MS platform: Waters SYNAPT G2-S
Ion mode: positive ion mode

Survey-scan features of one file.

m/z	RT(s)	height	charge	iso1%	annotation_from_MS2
721.5042	72	6.5e5	1	45
663.4515	72	5.9e5	1	41
701.4071	72	2.1e5	1	41
430.2424	76	1.5e5	-	-
285.2210	76	2.1e4	-	-
267.2103	76	1.0e4	-	-
849.5035	81	9.7e4	-	-
385.2726	81	8.9e4	-	-
133.0862	81	6.3e4	-	-
119.0859	81	5.6e4	-	-
611.3539	81	4.2e4	-	-
177.1122	81	3.2e4	-	-
283.1743	81	2.9e4	-	-
485.3557	81	2.0e4	-	-
635.4111	81	1.6e4	-	-
442.3633	81	1.6e4	-	-
607.3803	85	5.5e4	-	-
767.4888	85	2.5e4	-	-
766.5303	85	2.4e4	-	-
699.4065	85	1.5e4	-	-
491.2955	85	1.0e4	-	-
769.4671	90	2.2e5	-	-
725.4417	90	1.2e5	1	34
433.2549	90	5.3e4	-	-
165.0480	90	3.5e4	-	-
523.3052	90	3.0e4	-	-
479.2802	90	2.3e4	-	-
327.2001	90	1.9e4	-	-
769.5436	93	6.0e4	-	-
282.2785	93	2.4e4	-	-
360.3617	93	2.3e4	-	-
284.3306	97	1.5e5	-	-
304.2989	97	1.3e5	1	20
332.3303	97	1.2e5	1	22
347.2207	97	6.7e4	-	-
537.3002	97	1.5e4	-	-
824.5369	97	1.1e4	-	-
240.2317	97	1.0e4	-	-
844.5220	102	9.0e5	-	-
842.5014	102	6.8e4	-	-
802.5335	106	5.9e4	-	-
125.0001	106	2.3e4	-	-
806.5060	106	1.2e4	-	-
184.0736	111	5.7e5	1	5	C5H15NO4P+
478.3278	111	3.7e5	-	-
764.5197	111	4.1e4	1	45
599.5010	111	3.9e4	-	-
623.5015	111	3.6e4	-	-
385.2725	111	3.6e4	-	-
550.3295	111	3.5e4	-	-
436.2812	111	3.1e4	-	-
526.3277	111	3.1e4	-	-
519.3245	111	2.8e4	-	-
784.4930	111	1.9e4	-	-
732.5492	111	1.6e4	1	42
808.5112	111	1.5e4	-	-
730.5351	111	1.0e4	-	-
123.0558	115	3.3e5	-	-
480.2765	115	2.3e5	-	-
462.2660	115	1.4e5	-	-
409.1824	115	1.3e5	-	-
365.1564	115	8.2e4	1	14
321.1304	115	4.5e4	1	12
498.2862	115	3.9e4	-	-
277.1045	115	2.1e4	-	-
327.2006	115	1.6e4	-	-
497.3034	115	1.3e4	-	-
393.2084	115	1.3e4	-	-
305.1563	115	1.2e4	-	-
349.1826	115	1.2e4	-	-
496.2710	120	8.5e4	1	29
478.2610	120	3.2e4	1	31
552.2371	120	2.2e4	-	-
460.2506	120	2.1e4	-	-
644.3745	120	2.0e4	-	-
688.3424	120	1.9e4	-	-
335.2362	120	1.0e4	-	-
590.1935	120	9.4e3	-	-
664.3429	123	1.5e4	1	33
371.2265	132	2.4e4	-	-
432.2787	132	1.9e4	1	21
153.0660	136	1.7e4	1	9
136.0397	136	1.5e4	1	9
250.0932	141	8.5e4	1	12
136.0620	141	5.4e4	1	5
673.3378	141	3.1e4	1	30
717.3642	141	2.9e4	1	32
652.4094	141	1.4e4	-	-
696.4341	141	1.3e4	1	34
417.2600	141	1.2e4	1	25
593.3640	144	2.2e4	-	-
805.4157	144	2.1e4	1	36
761.3900	144	2.0e4	1	36
849.4417	144	1.5e4	-	-
610.1820	144	1.0e4	-	-
740.4611	144	1.0e4	-	-
784.4871	144	9.9e3	-	-
285.0977	153	1.7e4	1	19
462.2662	157	1.1e6	1	26
554.2529	157	2.9e5	1	24
592.2087	157	1.2e5	1	27
337.2520	157	1.1e5	1	22
576.2346	157	7.1e4	1	27
538.2786	157	6.4e4	1	29
319.2415	157	3.0e4	1	26
167.0929	157	2.0e4	1	11
536.2429	157	1.9e4	1	28
448.3406	157	1.9e4	1	29
520.2688	157	1.5e4	1	32
209.1324	157	1.4e4	-	-
560.2603	157	1.2e4	1	32
616.3431	157	1.1e4	1	31
574.3497	157	9.0e3	-	-
429.2385	157	9.0e3	1	27
426.3562	162	2.4e4	1	23
424.3405	165	2.5e4	1	28
400.3409	165	1.8e4	1	26
822.5316	170	1.5e4	-	-
796.5221	174	6.9e4	-	-
794.5059	174	1.2e4	-	-
137.0461	183	1.5e4	-	-
480.2762	186	1.9e5	1	26
498.2865	186	2.4e4	1	31
371.2267	186	8.4e3	1	13
568.3378	195	1.5e5	1	29	LPC 22:6, C30H50NO7P [M+H]+
524.3691	200	2.4e5	1	25	LPC 18:0, C26H54NO7P [M+H]+
544.3374	200	1.4e5	1	27	LPC 20:4, C28H50NO7P [M+H]+
584.3040	200	1.2e4	-	-
566.3196	200	9.4e3	-	-
522.3530	204	1.9e5	1	25
136.0621	204	8.2e4	1	6	C5H6N5+
442.3511	204	1.5e4	1	31
502.3276	204	1.2e4	1	30
510.3535	204	1.0e4	1	28
496.3381	209	1.3e6	1	24	LPC 16:0, C24H50NO7P [M+H]+
520.3377	209	3.7e5	1	26	LPC 18:2, C26H50NO7P [M+H]+
184.0733	209	5.5e4	1	5	C5H15NO4P+
478.3277	209	3.6e4	1	26
440.3356	209	9.4e3	1	23
494.3223	212	2.9e4	1	27
496.2710	212	1.8e4	1	30
526.2908	221	2.3e4	1	31
502.2907	225	2.7e4	1	29
482.3221	225	1.7e4	1	27
540.2466	225	8.2e3	-	-
480.3070	229	1.2e4	1	23
268.1036	238	5.4e4	1	12
436.2812	238	9.3e3	1	26
534.2942	242	8.0e5	1	23
558.2942	242	2.5e5	1	26
562.3246	242	2.3e5	1	24
560.3082	242	1.7e5	1	24
582.2939	242	1.1e5	1	29	C24H51NNaO9P2+
546.3509	242	8.5e4	1	27	C26H54NNaO7P+
566.3199	242	3.8e4	1	30
104.1075	242	3.3e4	1	6
454.2914	242	2.3e4	1	24
475.2208	242	2.1e4	1	24
492.2472	242	1.7e4	1	25
499.2208	242	1.0e4	1	29
530.2026	242	9.8e3	1	21
796.5224	242	8.6e3	1	56
487.2775	242	8.4e3	-	-
485.2620	242	8.3e3	-	-
518.3201	245	2.8e5	1	23	C24H50NNaO7P+
542.3202	245	9.1e4	1	27
459.2470	245	3.2e4	1	27
532.2782	245	1.9e4	1	30
113.0349	245	1.7e4	-	-
483.2467	245	1.5e4	1	32
580.2783	245	1.1e4	1	30
606.2938	250	1.6e5	1	31
592.2090	250	9.8e4	-	-
576.2350	250	7.2e4	1	28
590.3200	250	5.0e4	1	30
594.2082	250	2.0e4	1	28
560.2613	250	1.3e4	1	37
520.2728	250	1.3e4	1	28
531.2466	250	8.3e3	-	-
302.1956	254	1.5e4	1	21
462.2661	259	4.2e5	-	-	C26H40NO4S+
464.2676	259	3.0e4	1	20
652.3350	268	2.1e4	1	35
137.0462	271	2.8e6	1	5
119.0356	271	6.9e4	1	5
110.0352	271	5.9e4	1	4
159.0279	271	9.6e3	-	-
309.0475	280	8.7e3	-	-
570.2805	288	4.8e4	1	31
304.2992	288	3.5e4	-	-
608.2354	288	1.1e4	1	34
552.2701	288	1.1e4	1	29
333.3337	292	1.6e4	-	-
176.1282	292	1.3e4	-	-
240.1018	297	4.3e5	1	15
526.3115	297	2.2e4	1	28
173.0709	297	1.7e4	-	-
832.2365	297	1.3e4	1	84
508.3012	297	9.7e3	1	31
160.0758	301	8.5e4	1	10
